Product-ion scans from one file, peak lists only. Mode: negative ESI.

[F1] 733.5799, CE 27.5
mz=277.2169 I=4
mz=455.3529 I=100
mz=456.3563 I=18
mz=715.4214 I=2

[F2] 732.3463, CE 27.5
mz=61.9883 I=100

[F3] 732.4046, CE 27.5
mz=61.9883 I=100

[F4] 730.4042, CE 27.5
mz=61.9883 I=100

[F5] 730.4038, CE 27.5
mz=61.9883 I=100
mz=255.2330 I=3

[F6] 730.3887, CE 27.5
mz=61.9883 I=100

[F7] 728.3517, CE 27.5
mz=61.9883 I=100

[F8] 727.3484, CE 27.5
mz=61.9883 I=100

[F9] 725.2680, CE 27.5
mz=59.0138 I=72
mz=71.0140 I=2
mz=72.9931 I=4
mz=119.0504 I=5
mz=147.0454 I=100
mz=148.0488 I=6
mz=153.0925 I=3
mz=165.0559 I=82
mz=166.0593 I=6
mz=207.0664 I=62
mz=208.0697 I=5
mz=225.1498 I=6
mz=369.1924 I=6
mz=429.2134 I=11

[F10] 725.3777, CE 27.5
mz=59.0138 I=13
mz=61.9883 I=7
mz=69.0347 I=3
mz=71.0138 I=4
mz=101.0247 I=3
mz=179.1444 I=3
mz=195.1392 I=10
mz=197.1185 I=46
mz=205.1236 I=9
mz=223.1340 I=100
mz=224.1373 I=7
mz=235.0823 I=4
mz=253.0927 I=8
mz=291.1967 I=7
mz=309.2072 I=15
mz=459.2234 I=16
mz=647.3415 I=3
mz=665.3547 I=4

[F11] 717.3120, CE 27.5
mz=61.9883 I=4
mz=96.9602 I=1
mz=99.9260 I=55
mz=100.9267 I=3
mz=100.9328 I=3
mz=115.9210 I=69
mz=116.9209 I=3
mz=116.9287 I=5
mz=117.0347 I=4
mz=119.0505 I=8
mz=145.0299 I=8
mz=163.0408 I=4
mz=234.9702 I=2
mz=553.2623 I=4
mz=617.3837 I=2
mz=699.3032 I=12
mz=700.3060 I=4
mz=717.3123 I=100

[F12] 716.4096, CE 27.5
mz=61.9883 I=100

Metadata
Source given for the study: Ziziphus jujuba
Acquired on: Q Exactive
Title: Reference metabolome of Ziziphus jujuba, several tissues, redundant spectra removed
